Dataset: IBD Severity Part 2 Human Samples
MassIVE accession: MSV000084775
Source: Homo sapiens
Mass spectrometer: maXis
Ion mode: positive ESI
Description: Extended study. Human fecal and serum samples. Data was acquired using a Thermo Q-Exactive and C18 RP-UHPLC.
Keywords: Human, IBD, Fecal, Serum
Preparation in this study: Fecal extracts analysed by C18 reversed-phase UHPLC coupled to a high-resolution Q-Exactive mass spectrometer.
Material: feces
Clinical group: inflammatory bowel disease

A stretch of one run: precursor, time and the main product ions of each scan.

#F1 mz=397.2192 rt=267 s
strong (>30%): 272.128
medium (5-30%): 124.041 156.080 166.086 199.023 199.103 201.015 212.112 222.043 227.130 238.081 257.103 273.131 274.128

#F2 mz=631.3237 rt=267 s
strong (>30%): 329.149
medium (5-30%): 177.056 202.086 204.068 205.070 206.078 303.170 325.153 330.154
weak (<5%): 132.041 301.159 323.139 379.226 571.260

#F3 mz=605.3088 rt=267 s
strong (>30%): 180.102 301.153 303.171
medium (5-30%): 181.106 182.080 302.158 484.246
weak (<5%): 164.072

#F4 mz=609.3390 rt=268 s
strong (>30%): 180.102 303.170
medium (5-30%): 181.106 301.155 304.173 484.243
weak (<5%): 124.075 302.158 317.153

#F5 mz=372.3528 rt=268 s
strong (>30%): 99.044 105.071 107.084 133.103 142.078 157.102 159.118 161.134 173.133 183.118 198.180 202.082 209.131 216.194

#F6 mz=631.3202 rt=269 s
strong (>30%): 329.148
medium (5-30%): 107.084 202.081 204.067 253.146 325.146 326.143 327.135 330.148 331.152 390.299 438.225 497.161 612.417

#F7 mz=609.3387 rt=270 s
strong (>30%): 180.103 303.168
medium (5-30%): 164.070 181.103 288.127 301.154 304.174 305.178 317.160 328.155 343.164 482.227 484.241 485.234

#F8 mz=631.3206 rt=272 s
strong (>30%): 329.146
medium (5-30%): 202.085 204.066 325.154 326.151 330.153 393.211 394.220 411.219 429.231 491.178 509.185 510.193 545.207

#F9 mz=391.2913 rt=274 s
strong (>30%): 145.101 147.116 213.164 355.263 356.266
medium (5-30%): 105.070 107.085 119.086 133.100 159.116 171.116 199.148 241.196 337.253

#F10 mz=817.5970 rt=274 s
strong (>30%): 355.263 373.273
medium (5-30%): 337.252 356.266 374.277 391.285

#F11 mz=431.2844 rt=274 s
strong (>30%): 355.262 356.265 393.214 411.217 412.224 429.229
medium (5-30%): 119.085 145.099 149.098 159.118 161.134 162.112 173.132 414.334

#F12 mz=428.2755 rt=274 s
strong (>30%): 355.262
medium (5-30%): 319.242 337.253 356.266 373.272 411.219 412.223 428.271
weak (<5%): 167.105 207.138 338.261

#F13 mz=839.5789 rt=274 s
strong (>30%): 431.277
medium (5-30%): 355.264 432.280 449.286 450.290
weak (<5%): 373.272 433.282

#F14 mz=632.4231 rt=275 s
strong (>30%): 355.263 373.273
medium (5-30%): 337.254 356.266 374.279 465.249
weak (<5%): 245.155 391.286 428.270 428.767 447.245 623.906

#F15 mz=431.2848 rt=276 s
strong (>30%): 146.027 355.263 356.258 411.221 412.224 429.238
medium (5-30%): 95.084 100.021 107.087 158.109 159.117 393.207 394.216 429.174

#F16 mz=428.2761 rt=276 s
strong (>30%): 355.262 356.267 428.273
medium (5-30%): 105.069 149.134 247.167 313.216 323.670 337.255 357.279 372.147 373.273 411.221 425.284

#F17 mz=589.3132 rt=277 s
strong (>30%): 343.165 348.209 464.218 465.226 466.231
medium (5-30%): 299.138 344.170 346.190 392.199 405.208 406.214 421.234 447.216 467.239

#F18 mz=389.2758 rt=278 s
strong (>30%): 93.070 95.086 105.070 107.085 123.081 133.101 145.101 147.118 159.116 173.132 211.146 227.143 335.236 353.248

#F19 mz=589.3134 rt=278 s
strong (>30%): 343.165 464.218 465.225
medium (5-30%): 344.168 346.194 348.208 392.199 393.208 405.200 406.213 421.236 447.216 466.227 491.182

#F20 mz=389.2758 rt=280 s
strong (>30%): 107.085 109.101 119.085 121.101 133.101 135.117 145.101 147.116 159.117 213.163 261.184 335.238 353.252 355.263

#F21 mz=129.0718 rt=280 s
strong (>30%): 102.046 126.047 127.054
medium (5-30%): 76.031 77.039 78.046 81.029 103.051

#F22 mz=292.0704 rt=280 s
strong (>30%): 158.976 160.973
medium (5-30%): 129.070 159.979
weak (<5%): 123.000 128.062

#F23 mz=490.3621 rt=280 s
strong (>30%): 411.223 429.232 430.332 447.241 465.251 483.260
medium (5-30%): 273.221 371.258 383.288 384.299 393.207 412.319 448.247 484.264

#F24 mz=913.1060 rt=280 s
strong (>30%): 275.039 622.028
medium (5-30%): 276.042 277.036 563.220 623.034
weak (<5%): 278.038

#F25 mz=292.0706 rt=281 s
strong (>30%): 158.976 160.973
medium (5-30%): 128.062 129.070 159.980
weak (<5%): 123.000

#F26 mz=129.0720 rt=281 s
strong (>30%): 102.046 126.045 127.054
medium (5-30%): 76.031 77.037 78.046 103.055 105.043

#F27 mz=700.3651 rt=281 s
strong (>30%): 275.038 276.039 277.037
medium (5-30%): 129.070 158.976 278.040 279.036 294.065 343.162 369.191 387.206 466.236 591.315 592.332

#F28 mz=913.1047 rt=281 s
strong (>30%): 275.038 277.035 622.027
medium (5-30%): 276.043 623.033
weak (<5%): 129.070 292.066 624.030

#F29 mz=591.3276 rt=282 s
strong (>30%): 343.165
medium (5-30%): 180.099 275.038 301.153 303.173 344.166 464.218 465.217 466.235 509.187 527.199
weak (<5%): 163.110 467.239 589.300

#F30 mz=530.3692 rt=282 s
strong (>30%): 110.071 156.076 494.337 512.348
medium (5-30%): 157.080 339.268 448.329 495.341 513.353
weak (<5%): 321.258 483.260 514.357

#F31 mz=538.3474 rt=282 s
strong (>30%): 130.050 148.060 319.242 337.251 484.308 485.305
medium (5-30%): 227.139 227.180 230.099 241.193 338.257 357.278 493.279 504.317

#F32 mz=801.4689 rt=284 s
strong (>30%): 303.170 511.292 512.295
medium (5-30%): 180.100 209.130 291.168 304.175 374.206 375.208 387.216 388.217 499.293 500.291 676.366

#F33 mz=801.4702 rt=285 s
strong (>30%): 303.171 511.292 512.293
medium (5-30%): 148.111 180.102 209.129 291.173 304.172 374.208 387.215 499.295 500.292 513.296 676.369

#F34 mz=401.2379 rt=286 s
strong (>30%): 166.086 180.101 276.147 387.213
medium (5-30%): 124.075 148.109 167.091 181.105 254.151 291.169 303.169 304.176 374.206 388.220

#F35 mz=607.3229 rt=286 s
strong (>30%): 166.087 291.170 326.095
medium (5-30%): 148.076 167.088 180.103 273.159 274.163 275.040 277.036 292.170 299.138 327.103 482.226

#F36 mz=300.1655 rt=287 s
strong (>30%): 141.069 169.064
medium (5-30%): 112.075 131.048 142.072 158.979 170.067 180.100 187.076 197.060 213.103 215.071 215.119 243.149

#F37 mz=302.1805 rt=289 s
strong (>30%): 112.075 123.044 158.976
medium (5-30%): 129.069 138.092 141.070 164.106 169.064 178.122 179.129 203.085 215.119 238.054 243.150

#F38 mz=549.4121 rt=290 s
strong (>30%): 145.106 175.119 180.103 393.214 411.215 412.213 429.240 435.251 445.226 447.236 465.246 483.254 495.211 547.347

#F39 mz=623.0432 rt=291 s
strong (>30%): 477.990 540.007 558.019
medium (5-30%): 208.098 289.943 331.952 351.957 393.970 413.977 415.974 455.990 457.981 475.995 541.009

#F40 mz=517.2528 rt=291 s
strong (>30%): 162.113 485.373
medium (5-30%): 84.080 140.069 142.939 147.112 149.094 185.097 245.118 355.168 422.341 457.200 486.378 503.382

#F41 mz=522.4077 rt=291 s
strong (>30%): 485.373 486.382 503.384
medium (5-30%): 84.080 129.104 130.086 147.113 229.156 339.267 422.341 423.348 455.293 487.380 504.389

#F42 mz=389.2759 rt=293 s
strong (>30%): 95.086 105.070 133.100 143.086 145.102 157.102 169.101 183.117 197.131 209.132 211.148 235.148 335.238 353.248

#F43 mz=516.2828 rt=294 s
strong (>30%): 142.938 162.112
medium (5-30%): 163.115 458.202
weak (<5%): 313.159 355.166 457.194

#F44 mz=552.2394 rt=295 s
strong (>30%): 395.225 413.236 414.243 431.248 493.193 511.203 529.215
medium (5-30%): 396.235 432.255 449.260 494.197 512.203 530.214 547.224

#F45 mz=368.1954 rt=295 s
strong (>30%): 86.006 132.012
medium (5-30%): 88.022 91.055 107.086 117.068 119.085 131.086 146.025 161.134 185.136 187.150 308.168 322.185

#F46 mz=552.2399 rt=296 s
strong (>30%): 395.223 413.235 414.240 431.245 493.197 511.203 529.215
medium (5-30%): 396.228 429.228 432.250 449.264 512.212 513.198 530.216

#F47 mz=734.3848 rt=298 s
strong (>30%): 432.205
medium (5-30%): 165.098 180.101 288.135 305.115 307.115 317.182 361.136 430.192 433.211 507.083 518.183 538.250

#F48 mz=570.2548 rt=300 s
strong (>30%): 440.222
medium (5-30%): 164.919 202.084 238.098 250.106 276.117 292.152 320.151 380.168 398.179 422.213 466.204
weak (<5%): 404.194 570.249

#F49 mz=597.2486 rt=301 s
strong (>30%): 180.103 181.106 440.223 488.189 535.229 536.243 578.283 579.227
medium (5-30%): 124.077 304.175 441.231 489.184 528.172 545.969

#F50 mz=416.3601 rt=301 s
strong (>30%): 147.116 161.133 171.116 255.214 273.219 274.232 295.143 398.341 399.347
medium (5-30%): 109.100 119.090 130.068 133.100 199.146

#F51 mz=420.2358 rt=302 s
strong (>30%): 166.086 295.144
medium (5-30%): 130.065 164.070 167.089 180.100 182.063 280.121 296.149 417.359
weak (<5%): 124.034 131.070 236.133

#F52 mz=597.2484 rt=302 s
strong (>30%): 142.938 180.107 304.180 440.228 442.227 479.283 488.191 493.192 535.239 555.264 594.276 595.222
medium (5-30%): 374.183

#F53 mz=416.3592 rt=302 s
strong (>30%): 166.087 295.145
medium (5-30%): 126.125 130.066 133.100 161.132 180.102 251.178 255.208 273.220 280.118 296.147 387.205 398.334

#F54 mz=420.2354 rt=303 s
strong (>30%): 295.144
medium (5-30%): 130.065 166.087 180.101 280.121 296.147
weak (<5%): 235.123 277.134

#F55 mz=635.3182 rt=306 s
strong (>30%): 345.142
medium (5-30%): 180.104 301.153 303.171 343.132 344.132 346.150 510.219 537.239
weak (<5%): 142.939 337.236 355.094 501.048 511.208

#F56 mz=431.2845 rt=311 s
strong (>30%): 122.106 133.098 147.116 203.074 240.108 252.183 321.228 428.301 429.235

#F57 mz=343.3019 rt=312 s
strong (>30%): 240.232
medium (5-30%): 95.085 183.176 241.233
weak (<5%): 123.119

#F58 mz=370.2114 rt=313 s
strong (>30%): 107.086 119.085 132.011 145.101 159.117 199.148 239.181 254.204 355.262
medium (5-30%): 95.086 105.070 133.101 147.117 213.164

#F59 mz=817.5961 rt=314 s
strong (>30%): 355.263 373.273
medium (5-30%): 356.266 357.267 374.276 375.277 391.284

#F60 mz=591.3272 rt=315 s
strong (>30%): 180.102 343.166
medium (5-30%): 181.100 292.076 301.152 303.166 308.142 344.165 353.243 438.208 441.224 487.270 588.325 591.327

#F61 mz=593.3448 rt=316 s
strong (>30%): 180.102 303.170
medium (5-30%): 124.075 181.105 304.172 343.165 344.170 468.249

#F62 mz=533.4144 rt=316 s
strong (>30%): 67.056 107.088 130.086 158.093 175.117 249.139 325.195 396.201 429.238 475.346 498.368 530.325 531.309 531.351

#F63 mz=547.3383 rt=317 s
strong (>30%): 544.325 545.329
medium (5-30%): 162.112 180.101 298.164 303.170 339.266 397.271 422.243 526.317 547.338
weak (<5%): 134.095 181.108 344.122

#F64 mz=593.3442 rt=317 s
strong (>30%): 180.102 303.170
medium (5-30%): 124.075 181.105 304.173 343.165 344.172 468.249

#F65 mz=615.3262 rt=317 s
strong (>30%): 202.084 313.152 325.152
medium (5-30%): 180.101 303.171 314.155 326.157 490.231
weak (<5%): 146.057 367.166

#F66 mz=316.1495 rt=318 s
strong (>30%): 180.102
medium (5-30%): 124.075 138.091 181.105 204.034 222.044 224.060 240.053 258.066
weak (<5%): 242.071

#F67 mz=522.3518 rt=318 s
strong (>30%): 130.049 148.060 321.257 339.268 414.239 486.321 487.322
medium (5-30%): 180.101 211.149 229.160 230.099 340.273 432.252 450.262

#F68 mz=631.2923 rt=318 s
strong (>30%): 329.116 347.128 365.140
medium (5-30%): 180.101 330.121 341.124 348.130 359.129 366.142 401.135 452.186 506.196 508.210 509.217

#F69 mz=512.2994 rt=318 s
strong (>30%): 180.102 303.169 316.142 329.116 347.127 365.138
medium (5-30%): 181.106 259.177 304.175 317.147 330.123 348.131 366.141 467.266

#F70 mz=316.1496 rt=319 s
strong (>30%): 180.102 240.055
medium (5-30%): 124.076 138.090 181.105 204.033 206.047 222.044 224.060 258.065
weak (<5%): 166.087 242.069

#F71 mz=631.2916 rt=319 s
strong (>30%): 329.118 347.129 365.137 508.213
medium (5-30%): 180.101 303.171 348.129 366.138 377.137 383.127 452.187 506.198 507.199 509.219

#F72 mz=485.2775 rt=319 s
strong (>30%): 162.112
medium (5-30%): 103.039 163.115 426.197
weak (<5%): 190.011

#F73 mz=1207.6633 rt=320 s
strong (>30%): 615.316 616.318
medium (5-30%): 617.325 637.291
weak (<5%): 631.272 632.289

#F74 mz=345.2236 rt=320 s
strong (>30%): 146.059 184.074 185.074 284.201 285.197 286.198
medium (5-30%): 91.053 147.056 161.071 199.087 201.104 206.066 216.066 219.076

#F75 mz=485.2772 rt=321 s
strong (>30%): 162.112 437.266
medium (5-30%): 121.099 123.081 173.017 180.104 205.045 209.146 324.177 403.224 411.200 413.243 427.226 438.261

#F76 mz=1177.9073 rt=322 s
strong (>30%): 357.279
medium (5-30%): 358.282 375.290 376.294
weak (<5%): 359.285 749.571

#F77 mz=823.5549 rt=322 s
strong (>30%): 357.277 431.247 449.257 467.268
medium (5-30%): 303.173 358.281 413.237 432.248 450.261 468.273 485.271 631.283 805.535 806.528

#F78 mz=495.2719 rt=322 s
strong (>30%): 126.091 154.075 166.085 180.101
medium (5-30%): 125.086 167.089 181.104 235.131 291.174 303.171 343.166 344.169 413.234 449.258

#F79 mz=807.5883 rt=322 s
strong (>30%): 415.282
medium (5-30%): 303.173 304.177 357.279 358.285 416.288 417.288 631.279 632.287
weak (<5%): 180.100 593.336

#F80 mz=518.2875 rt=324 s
strong (>30%): 395.226 413.236 431.248 449.257 467.268 468.268
medium (5-30%): 180.101 396.227 414.236 432.251 433.249 450.258 451.261 475.339

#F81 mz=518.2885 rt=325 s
strong (>30%): 413.237 431.248 449.258 467.267 468.271
medium (5-30%): 180.101 395.221 396.232 414.235 432.250 450.262 464.246 469.276 495.266

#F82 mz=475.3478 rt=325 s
strong (>30%): 395.226 413.234 431.247 449.254
medium (5-30%): 80.947 396.238 414.242 432.249 433.237 450.259 467.260 468.268 472.309 473.326

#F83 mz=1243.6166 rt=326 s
strong (>30%): 325.112 433.330
medium (5-30%): 143.070 155.073 163.059 205.106 217.107 289.094 326.115 327.117 415.323 487.166 595.387 596.387

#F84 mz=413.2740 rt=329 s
strong (>30%): 91.060 105.070 133.100 146.104 147.115 159.118 173.133 175.149 189.131 199.149 309.260 328.914 367.304 394.202

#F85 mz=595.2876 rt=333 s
strong (>30%): 308.127 310.142
medium (5-30%): 303.172 309.128 311.142 326.134
weak (<5%): 180.102 495.211

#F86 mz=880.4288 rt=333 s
strong (>30%): 308.125 310.141
medium (5-30%): 311.144 326.136 500.753
weak (<5%): 309.131 326.954 370.300 594.273

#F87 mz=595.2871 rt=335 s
strong (>30%): 308.124
medium (5-30%): 180.100 303.170 309.128 310.143 311.142 447.241
weak (<5%): 121.099 301.156 308.231

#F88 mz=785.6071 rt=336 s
strong (>30%): 357.279
medium (5-30%): 339.268 355.263 358.282 373.273 375.289
weak (<5%): 340.271

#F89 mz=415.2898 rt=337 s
strong (>30%): 95.085 107.085 109.101 121.100 135.117 145.101 147.117 149.133 161.132 175.147 247.168 261.185 357.278 358.283

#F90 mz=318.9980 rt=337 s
strong (>30%): 165.070 228.033 290.997 292.996
medium (5-30%): 81.071 166.072 199.031 200.039 229.038 230.032 236.037 254.052 272.016 292.000

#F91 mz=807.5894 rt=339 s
strong (>30%): 413.266 414.269 415.281
medium (5-30%): 416.283
